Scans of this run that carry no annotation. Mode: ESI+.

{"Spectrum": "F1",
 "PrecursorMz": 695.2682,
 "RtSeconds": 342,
 "peaks": [[323.1469, 999], [324.1513, 137], [365.0638, 167], [366.0673, 54], [380.0869, 61], [395.1104, 656], [396.1139, 135]]}

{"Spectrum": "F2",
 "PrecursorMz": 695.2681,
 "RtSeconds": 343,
 "peaks": [[181.0780, 74], [321.2030, 83], [323.1465, 589], [324.1466, 162], [365.0656, 106], [395.1115, 427], [396.1109, 85], [427.3164, 103], [437.1938, 999], [438.1990, 239], [439.1934, 97], [441.1141, 779], [442.1177, 75], [457.1712, 83]]}

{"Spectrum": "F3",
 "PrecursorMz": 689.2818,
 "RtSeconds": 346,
 "peaks": [[333.2031, 132], [367.1777, 92], [375.0849, 83], [472.1722, 104], [473.1811, 100], [474.1718, 103], [499.1825, 91], [573.2357, 143], [574.2416, 99], [601.2231, 85], [647.2716, 259], [649.2747, 136], [687.2855, 153], [689.2794, 999]]}

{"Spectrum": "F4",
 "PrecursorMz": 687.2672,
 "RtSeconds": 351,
 "peaks": [[509.1818, 89], [510.1867, 132], [511.1960, 124], [523.1968, 150], [524.2009, 138], [525.2062, 151], [569.2080, 147], [570.2082, 226], [587.2124, 90], [588.2199, 80], [642.2341, 206], [643.2255, 100], [660.2413, 72], [687.2639, 999]]}

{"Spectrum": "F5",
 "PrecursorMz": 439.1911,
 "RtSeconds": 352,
 "peaks": [[121.0999, 112], [122.0268, 71], [198.1230, 85], [199.1101, 75], [222.0886, 204], [251.0951, 82], [318.0935, 71], [358.1642, 414], [358.6661, 114], [367.1599, 73], [411.0691, 158], [412.0765, 77], [432.6548, 78], [439.1937, 999]]}

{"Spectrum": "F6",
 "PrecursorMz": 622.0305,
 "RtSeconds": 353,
 "peaks": [[225.9399, 38], [243.9398, 55], [283.1597, 35], [285.9504, 70], [323.1469, 999], [324.1475, 192], [325.1493, 52], [349.9731, 41], [367.0822, 44], [395.1167, 57], [540.0081, 106], [558.2293, 44], [619.2660, 36], [622.0265, 973]]}

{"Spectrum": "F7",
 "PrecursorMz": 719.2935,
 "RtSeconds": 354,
 "peaks": [[333.1983, 51], [405.2298, 58], [457.1908, 46], [458.1919, 42], [483.1677, 44], [511.1707, 43], [512.1661, 70], [513.1732, 61], [514.1781, 60], [614.2321, 47], [674.2602, 62], [675.2589, 56], [690.2559, 65], [719.2937, 999]]}

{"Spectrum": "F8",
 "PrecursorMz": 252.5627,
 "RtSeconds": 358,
 "peaks": [[121.0298, 144], [133.1002, 151], [177.0613, 176], [177.1351, 183], [185.0287, 190], [199.0138, 417], [208.0209, 514], [217.0303, 439], [226.0317, 999], [231.0917, 165], [234.0424, 151], [235.0340, 471], [241.0533, 579], [250.0600, 492]]}

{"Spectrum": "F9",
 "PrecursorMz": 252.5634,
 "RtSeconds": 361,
 "peaks": [[81.0712, 139], [116.8803, 101], [143.0834, 101], [153.0575, 101], [165.0533, 101], [193.0864, 101], [195.0636, 999], [196.0692, 308], [199.0145, 103], [203.0279, 161], [226.0273, 517], [227.0279, 108], [241.0536, 372], [250.0604, 390]]}

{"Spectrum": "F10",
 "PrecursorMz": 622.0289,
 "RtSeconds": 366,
 "peaks": [[152.0813, 59], [206.9666, 58], [227.9252, 89], [260.1509, 56], [269.9436, 67], [283.0217, 54], [287.9519, 60], [324.1570, 66], [391.2451, 144], [393.9642, 54], [397.0918, 66], [462.2290, 56], [540.0095, 139], [622.0262, 999]]}

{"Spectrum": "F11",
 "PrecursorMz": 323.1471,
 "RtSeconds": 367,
 "peaks": [[168.0636, 20], [213.0524, 26], [227.0569, 22], [228.9836, 22], [241.0490, 22], [255.0529, 74], [270.0780, 327], [271.0990, 23], [281.0804, 109], [282.0729, 33], [297.1117, 25], [299.0984, 27], [321.2361, 36], [323.1476, 999]]}

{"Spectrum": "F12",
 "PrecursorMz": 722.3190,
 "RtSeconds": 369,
 "peaks": [[391.2481, 72], [461.1981, 80], [462.2088, 106], [463.2102, 85], [477.2252, 97], [521.2126, 131], [549.2454, 86], [580.2310, 119], [594.2513, 85], [609.2702, 999], [610.2744, 393], [611.2806, 133], [678.3276, 76], [722.3198, 918]]}

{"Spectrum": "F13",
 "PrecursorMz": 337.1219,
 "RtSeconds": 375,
 "peaks": [[89.0399, 58], [91.0516, 69], [95.0871, 86], [107.0847, 50], [125.0161, 716], [127.0097, 126], [129.0721, 51], [139.0317, 74], [163.0318, 49], [287.0668, 45], [335.1523, 58], [335.2264, 53], [335.2637, 117], [337.1197, 999]]}

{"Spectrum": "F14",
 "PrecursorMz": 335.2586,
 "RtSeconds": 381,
 "peaks": [[79.0518, 111], [83.0868, 171], [117.0708, 174], [119.0846, 96], [137.1289, 98], [158.0967, 98], [163.1496, 113], [179.0991, 96], [198.7952, 126], [241.1071, 116], [243.2122, 133], [278.1106, 106], [305.0870, 116], [335.2633, 999]]}

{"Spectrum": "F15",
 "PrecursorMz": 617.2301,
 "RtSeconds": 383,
 "peaks": [[124.9912, 43], [182.9967, 100], [246.9581, 50], [264.9695, 180], [282.9789, 127], [300.9906, 136], [317.1789, 166], [318.1838, 58], [335.1905, 107], [357.0243, 70], [375.0296, 52], [391.2131, 47], [557.2062, 56], [617.2313, 999]]}

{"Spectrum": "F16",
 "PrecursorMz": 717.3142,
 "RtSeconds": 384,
 "peaks": [[445.1863, 62], [470.1594, 54], [484.1768, 50], [496.1747, 52], [497.1778, 123], [498.1832, 49], [499.1848, 46], [569.2028, 56], [573.2419, 40], [645.2530, 80], [672.2736, 41], [688.2737, 126], [689.2791, 63], [717.3140, 999]]}

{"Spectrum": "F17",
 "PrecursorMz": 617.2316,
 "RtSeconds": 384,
 "peaks": [[124.9931, 115], [221.1534, 50], [246.9590, 48], [264.9714, 105], [282.9782, 165], [300.9880, 72], [317.1796, 168], [318.1770, 63], [323.1487, 58], [335.1957, 56], [357.0172, 99], [375.0302, 103], [615.3314, 46], [617.2334, 999]]}

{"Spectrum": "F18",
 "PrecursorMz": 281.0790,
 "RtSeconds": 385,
 "peaks": [[102.9909, 127], [133.0678, 97], [147.0465, 124], [148.1001, 120], [160.1095, 124], [163.1452, 114], [177.1266, 124], [188.8159, 94], [189.1593, 100], [219.1356, 187], [253.1330, 87], [262.0782, 110], [279.1534, 281], [281.0816, 999]]}

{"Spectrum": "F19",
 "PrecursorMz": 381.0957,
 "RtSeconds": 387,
 "peaks": [[89.0582, 207], [128.9541, 218], [197.0294, 218], [200.1762, 212], [207.0702, 224], [229.0807, 413], [258.0728, 321], [273.0618, 293], [285.0575, 293], [286.0806, 253], [313.1453, 999], [313.2161, 253], [323.1450, 236], [362.1026, 218]]}

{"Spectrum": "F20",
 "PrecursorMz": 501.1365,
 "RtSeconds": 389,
 "peaks": [[81.0705, 61], [87.0449, 62], [157.1267, 63], [162.0114, 57], [165.0572, 138], [177.1297, 76], [199.1696, 74], [229.0873, 117], [293.1090, 107], [349.6862, 63], [407.6517, 63], [421.1459, 58], [499.2688, 999], [501.1416, 679]]}

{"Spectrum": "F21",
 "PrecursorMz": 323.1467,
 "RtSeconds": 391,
 "peaks": [[107.0907, 15], [179.1070, 28], [241.0482, 24], [281.0785, 269], [282.0843, 26], [285.1204, 24], [287.0375, 16], [290.0811, 23], [294.0775, 30], [299.0945, 47], [308.6790, 16], [321.2044, 283], [321.2450, 28], [323.1472, 999]]}

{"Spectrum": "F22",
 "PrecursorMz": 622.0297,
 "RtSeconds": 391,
 "peaks": [[229.0872, 52], [267.9402, 42], [281.0858, 71], [300.9899, 56], [361.2437, 50], [393.9739, 55], [455.9824, 69], [477.9905, 72], [504.1654, 41], [540.0095, 76], [558.0115, 72], [591.2322, 42], [619.4005, 72], [622.0299, 999]]}

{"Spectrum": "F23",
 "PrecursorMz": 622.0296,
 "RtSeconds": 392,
 "peaks": [[108.0400, 55], [212.9169, 82], [225.1525, 58], [226.1478, 73], [313.2363, 140], [323.1492, 61], [390.1457, 57], [477.9960, 189], [488.1868, 64], [540.0170, 68], [583.1083, 56], [609.2609, 61], [618.2287, 78], [622.0297, 999]]}

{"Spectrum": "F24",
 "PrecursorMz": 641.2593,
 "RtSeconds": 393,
 "peaks": [[212.0408, 339], [292.1956, 218], [324.1101, 228], [411.1064, 459], [414.1046, 201], [421.2179, 208], [591.2278, 245], [595.2635, 282], [605.2423, 205], [611.2288, 208], [621.2271, 271], [623.2491, 614], [639.1346, 238], [639.2391, 999]]}

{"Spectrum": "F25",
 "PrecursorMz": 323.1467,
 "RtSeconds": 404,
 "peaks": [[102.0938, 29], [185.0483, 31], [239.0707, 31], [241.0449, 30], [255.0678, 38], [281.0792, 393], [281.1782, 31], [282.0848, 106], [290.0792, 26], [297.1209, 35], [299.0895, 29], [303.1520, 29], [321.1991, 69], [323.1460, 999]]}

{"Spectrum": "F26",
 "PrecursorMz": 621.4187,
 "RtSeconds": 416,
 "peaks": [[223.0973, 12], [225.1004, 12], [269.1406, 12], [269.9392, 12], [351.9539, 15], [353.1837, 13], [363.2122, 17], [445.3143, 13], [539.9970, 27], [591.2171, 12], [618.2509, 13], [619.2369, 17], [619.3939, 19], [621.4187, 999]]}

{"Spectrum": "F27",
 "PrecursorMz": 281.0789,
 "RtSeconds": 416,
 "peaks": [[81.0697, 126], [105.0696, 119], [149.1363, 126], [153.0993, 109], [154.9046, 133], [164.0095, 105], [187.1037, 119], [203.1092, 112], [209.0746, 122], [210.9712, 112], [247.0399, 126], [252.0657, 109], [279.1902, 116], [281.0758, 999]]}

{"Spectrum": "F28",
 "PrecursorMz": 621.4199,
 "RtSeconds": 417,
 "peaks": [[191.9667, 12], [249.9264, 11], [274.9352, 14], [277.1376, 15], [333.9498, 11], [365.7175, 15], [389.1173, 28], [477.9856, 16], [551.2502, 12], [583.2557, 20], [618.2553, 25], [618.4515, 13], [619.3854, 40], [621.4173, 999]]}

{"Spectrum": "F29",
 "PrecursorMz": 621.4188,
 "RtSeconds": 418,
 "peaks": [[81.0698, 12], [274.9317, 9], [322.8402, 10], [323.1430, 10], [352.0763, 10], [354.1888, 12], [389.1287, 32], [455.9870, 12], [475.9969, 11], [539.9944, 11], [581.2408, 10], [618.3686, 16], [619.3823, 57], [621.4185, 999]]}

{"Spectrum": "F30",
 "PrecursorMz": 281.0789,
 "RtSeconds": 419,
 "peaks": [[79.0552, 107], [104.1112, 114], [149.0331, 89], [175.0379, 102], [180.0121, 92], [180.0636, 112], [183.1974, 69], [192.9553, 82], [220.9328, 69], [221.9718, 84], [225.0553, 72], [260.3275, 107], [279.1282, 109], [281.0826, 999]]}

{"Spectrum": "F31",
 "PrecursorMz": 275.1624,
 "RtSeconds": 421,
 "peaks": [[105.0711, 71], [107.0872, 87], [121.1018, 70], [131.0027, 65], [163.0357, 70], [166.0306, 65], [177.1316, 87], [202.0911, 87], [206.1583, 61], [209.0769, 76], [229.9999, 75], [247.1220, 63], [255.7504, 66], [275.1638, 999]]}

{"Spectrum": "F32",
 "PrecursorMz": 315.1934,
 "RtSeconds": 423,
 "peaks": [[95.0862, 116], [121.1106, 64], [141.9957, 53], [145.0188, 73], [149.0620, 59], [178.0544, 59], [215.0708, 86], [229.0414, 70], [257.1082, 64], [313.1432, 77], [313.1706, 77], [313.2336, 702], [313.2744, 440], [315.1913, 999]]}

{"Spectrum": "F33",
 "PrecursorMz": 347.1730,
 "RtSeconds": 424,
 "peaks": [[129.0228, 165], [147.0325, 204], [156.0378, 317], [191.0403, 178], [193.1582, 158], [197.0429, 194], [240.0621, 165], [275.1574, 194], [284.0652, 320], [293.0629, 291], [311.0646, 191], [345.0937, 340], [345.2182, 175], [347.1692, 999]]}

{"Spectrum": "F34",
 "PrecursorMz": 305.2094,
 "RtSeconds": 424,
 "peaks": [[84.9625, 84], [99.1115, 57], [156.1006, 62], [157.0905, 65], [159.1185, 98], [167.0849, 61], [182.0721, 61], [212.2502, 96], [217.0489, 57], [222.9913, 71], [273.0671, 68], [275.1966, 84], [303.3134, 56], [305.2090, 999]]}

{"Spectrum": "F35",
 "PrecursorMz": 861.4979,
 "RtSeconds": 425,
 "peaks": [[189.1253, 12], [333.2025, 30], [367.1836, 21], [389.2261, 13], [465.2130, 30], [535.2798, 13], [551.2853, 134], [552.2825, 50], [621.3041, 13], [775.4242, 51], [776.4319, 35], [778.4374, 16], [859.4694, 70], [861.4972, 999]]}

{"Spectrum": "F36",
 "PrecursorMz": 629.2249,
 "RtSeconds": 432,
 "peaks": [[439.1436, 162], [440.1847, 179], [441.1919, 158], [467.1741, 250], [468.1797, 286], [469.1874, 163], [481.1456, 245], [513.2155, 173], [541.2109, 374], [542.2055, 176], [569.2054, 721], [570.2066, 493], [598.1967, 160], [629.2238, 999]]}

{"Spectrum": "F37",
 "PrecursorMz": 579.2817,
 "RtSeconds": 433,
 "peaks": [[259.2061, 104], [271.0609, 87], [283.1539, 116], [319.2288, 199], [323.1405, 118], [333.2379, 76], [335.1917, 90], [341.0518, 152], [349.1416, 263], [353.2658, 565], [354.2766, 154], [433.1257, 82], [577.3858, 743], [579.2771, 999]]}

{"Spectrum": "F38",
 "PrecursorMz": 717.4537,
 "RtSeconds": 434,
 "peaks": [[159.1160, 40], [351.2199, 60], [395.1827, 47], [407.2384, 59], [425.1917, 65], [511.2318, 49], [593.2159, 45], [595.2418, 54], [598.2407, 85], [625.2222, 43], [699.2748, 133], [700.2819, 68], [715.4352, 144], [717.4529, 999]]}

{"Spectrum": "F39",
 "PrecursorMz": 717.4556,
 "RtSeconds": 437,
 "peaks": [[145.0528, 21], [145.1019, 27], [333.2091, 52], [351.2144, 89], [352.2170, 43], [367.2081, 71], [389.2256, 60], [390.2265, 20], [407.2360, 70], [556.2877, 22], [713.4229, 22], [714.4318, 29], [715.4359, 156], [717.4545, 999]]}

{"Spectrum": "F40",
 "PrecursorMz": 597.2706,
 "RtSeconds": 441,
 "peaks": [[225.1367, 108], [227.0849, 100], [253.1357, 279], [254.1367, 139], [329.1459, 134], [450.1781, 100], [523.2358, 245], [524.2037, 117], [569.2005, 106], [569.2776, 999], [570.2829, 258], [571.2837, 106], [595.2505, 640], [597.2700, 977]]}

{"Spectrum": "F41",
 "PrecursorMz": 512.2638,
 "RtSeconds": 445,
 "peaks": [[229.0796, 135], [251.0698, 298], [269.1045, 120], [281.0792, 999], [282.0804, 295], [333.1865, 112], [357.1673, 123], [365.1571, 215], [367.1838, 147], [454.2214, 739], [463.2277, 135], [503.2583, 239], [503.7584, 205], [512.2679, 479]]}

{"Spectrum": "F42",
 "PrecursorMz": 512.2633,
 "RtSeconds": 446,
 "peaks": [[251.0634, 248], [251.0885, 367], [255.1744, 233], [269.1048, 329], [281.0789, 999], [287.1173, 172], [315.1646, 182], [365.1539, 293], [454.2150, 248], [463.2247, 175], [495.2898, 197], [503.2540, 283], [503.7665, 278], [512.2638, 523]]}

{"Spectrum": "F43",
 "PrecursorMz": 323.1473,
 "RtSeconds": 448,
 "peaks": [[151.1209, 56], [167.0857, 60], [206.0760, 60], [233.1113, 60], [241.0537, 73], [275.2006, 114], [276.2032, 82], [281.0793, 563], [285.1116, 84], [299.0956, 67], [321.1737, 98], [321.1995, 68], [321.2383, 62], [323.1472, 999]]}

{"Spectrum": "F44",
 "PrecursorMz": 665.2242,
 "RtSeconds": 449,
 "peaks": [[225.0386, 99], [246.9616, 109], [345.2967, 203], [411.1028, 247], [575.1891, 335], [576.1991, 135], [577.1887, 203], [619.1884, 171], [621.2523, 226], [644.2571, 102], [662.2882, 165], [663.2727, 140], [663.4035, 134], [665.2208, 999]]}

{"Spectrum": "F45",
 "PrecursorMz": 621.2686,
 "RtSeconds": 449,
 "peaks": [[282.9759, 119], [361.2338, 449], [433.2008, 149], [446.2092, 95], [475.2015, 90], [477.9882, 91], [522.2643, 88], [540.0062, 96], [547.2349, 165], [548.2335, 104], [593.2726, 113], [607.2621, 128], [618.3764, 105], [621.2664, 999]]}

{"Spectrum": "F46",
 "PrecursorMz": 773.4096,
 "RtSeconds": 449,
 "peaks": [[97.0279, 61], [185.0223, 58], [331.1945, 54], [465.2080, 179], [466.2077, 55], [521.1021, 57], [549.2684, 200], [570.2014, 79], [595.1506, 68], [614.3901, 58], [642.2689, 69], [699.2018, 57], [771.4284, 70], [773.4094, 999]]}

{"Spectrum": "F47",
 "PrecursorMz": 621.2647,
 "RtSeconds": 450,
 "peaks": [[222.9608, 118], [269.9336, 103], [282.9855, 179], [289.9425, 112], [300.9917, 88], [361.2349, 608], [362.2403, 227], [540.0086, 85], [547.2259, 89], [583.2529, 86], [607.2629, 161], [618.3715, 115], [619.4028, 91], [621.2632, 999]]}

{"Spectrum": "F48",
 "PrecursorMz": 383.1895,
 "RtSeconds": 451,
 "peaks": [[87.0811, 33], [114.1030, 60], [130.0984, 117], [131.1284, 50], [158.0898, 65], [175.1189, 999], [176.1223, 48], [236.1151, 37], [313.1453, 77], [361.1934, 124], [381.1986, 30], [383.1891, 827]]}

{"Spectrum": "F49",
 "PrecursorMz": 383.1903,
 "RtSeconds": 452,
 "peaks": [[86.0696, 109], [116.0760, 83], [130.0984, 183], [158.0928, 77], [175.1191, 999], [176.1218, 159], [214.0915, 53], [243.1234, 55], [303.1159, 61], [313.1364, 89], [361.1935, 89], [361.6950, 83], [362.1377, 58], [383.1893, 534]]}

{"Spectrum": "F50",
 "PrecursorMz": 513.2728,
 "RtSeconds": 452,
 "peaks": [[91.0404, 154], [135.1249, 155], [159.1156, 109], [247.0824, 193], [281.0782, 122], [282.0843, 101], [349.1678, 119], [367.1772, 371], [368.1942, 144], [374.1588, 248], [374.6613, 269], [462.2146, 134], [502.7578, 164], [513.2704, 999]]}

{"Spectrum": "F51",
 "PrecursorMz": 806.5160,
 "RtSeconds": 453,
 "peaks": [[147.1156, 74], [292.2139, 72], [365.2444, 89], [419.1856, 80], [471.1320, 78], [483.2513, 116], [518.3655, 83], [595.4293, 81], [623.4355, 71], [636.2958, 74], [665.4359, 79], [778.5535, 74], [804.0897, 76], [806.5169, 999]]}

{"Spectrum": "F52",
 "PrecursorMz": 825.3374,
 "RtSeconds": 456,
 "peaks": [[85.0283, 126], [129.0536, 191], [153.0177, 914], [195.0283, 229], [197.0280, 112], [225.0239, 95], [315.0498, 253], [316.0538, 92], [334.2437, 157], [363.2105, 95], [365.2145, 117], [517.2243, 999], [518.2237, 300], [543.3693, 108]]}

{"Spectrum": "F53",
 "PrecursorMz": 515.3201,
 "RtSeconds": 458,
 "peaks": [[229.0754, 55], [259.0965, 110], [309.0557, 46], [313.1507, 38], [317.1794, 50], [335.2636, 43], [367.1806, 109], [374.1619, 121], [374.6629, 40], [385.1931, 37], [455.1008, 41], [513.2693, 261], [513.7776, 119], [515.3184, 999]]}

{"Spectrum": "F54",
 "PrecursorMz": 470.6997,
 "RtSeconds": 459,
 "peaks": [[83.0484, 144], [84.0433, 408], [110.0596, 151], [130.0502, 999], [177.0363, 391], [237.1216, 189], [282.1082, 189], [368.0845, 174], [425.6641, 151], [434.1908, 155], [447.6765, 226], [448.1816, 141], [459.2203, 163], [470.7002, 608]]}

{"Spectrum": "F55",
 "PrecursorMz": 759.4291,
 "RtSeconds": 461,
 "peaks": [[127.0377, 10], [129.0567, 12], [247.1330, 14], [299.1119, 11], [305.1700, 13], [317.1746, 18], [465.2100, 130], [466.2131, 29], [495.2203, 11], [524.2271, 11], [535.2910, 94], [536.2928, 42], [597.3754, 12], [759.4305, 999]]}

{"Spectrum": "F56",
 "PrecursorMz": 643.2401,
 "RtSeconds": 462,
 "peaks": [[383.1612, 166], [395.0682, 411], [411.1033, 218], [448.1856, 193], [449.2064, 195], [479.1887, 171], [535.2374, 177], [571.2330, 171], [597.2742, 232], [599.2415, 409], [608.2930, 236], [625.2281, 181], [641.2636, 769], [643.2419, 999]]}

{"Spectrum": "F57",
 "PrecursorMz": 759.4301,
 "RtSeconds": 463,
 "peaks": [[177.0080, 31], [323.1526, 29], [327.8688, 29], [361.2375, 39], [465.2128, 98], [527.8699, 30], [535.2737, 74], [536.2886, 68], [538.2410, 32], [569.2159, 38], [607.2545, 39], [730.3024, 37], [757.4731, 34], [759.4294, 999]]}

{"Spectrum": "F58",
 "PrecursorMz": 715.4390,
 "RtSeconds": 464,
 "peaks": [[237.1085, 35], [323.1434, 36], [333.2005, 57], [349.1993, 70], [351.2083, 50], [361.2303, 81], [381.1914, 41], [389.2309, 73], [407.2372, 56], [448.5494, 35], [711.3444, 32], [713.3249, 49], [713.4250, 106], [715.4333, 999]]}

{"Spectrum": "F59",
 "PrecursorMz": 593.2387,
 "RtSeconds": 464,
 "peaks": [[361.2345, 56], [362.2393, 49], [419.1862, 68], [433.2047, 91], [447.2148, 54], [462.2033, 46], [521.2543, 151], [522.2544, 82], [549.2491, 999], [550.2551, 388], [551.2637, 96], [590.2062, 157], [591.2058, 67], [591.4084, 159]]}

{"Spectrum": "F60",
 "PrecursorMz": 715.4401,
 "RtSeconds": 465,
 "peaks": [[259.0977, 51], [276.2025, 40], [349.2009, 131], [361.2319, 63], [373.2134, 39], [405.2188, 93], [406.2303, 38], [472.2547, 40], [484.3768, 71], [549.2420, 40], [600.4983, 48], [712.4083, 39], [713.4167, 121], [715.4355, 999]]}

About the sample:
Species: Citrus sinensis
MS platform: maXis 4G
Preparation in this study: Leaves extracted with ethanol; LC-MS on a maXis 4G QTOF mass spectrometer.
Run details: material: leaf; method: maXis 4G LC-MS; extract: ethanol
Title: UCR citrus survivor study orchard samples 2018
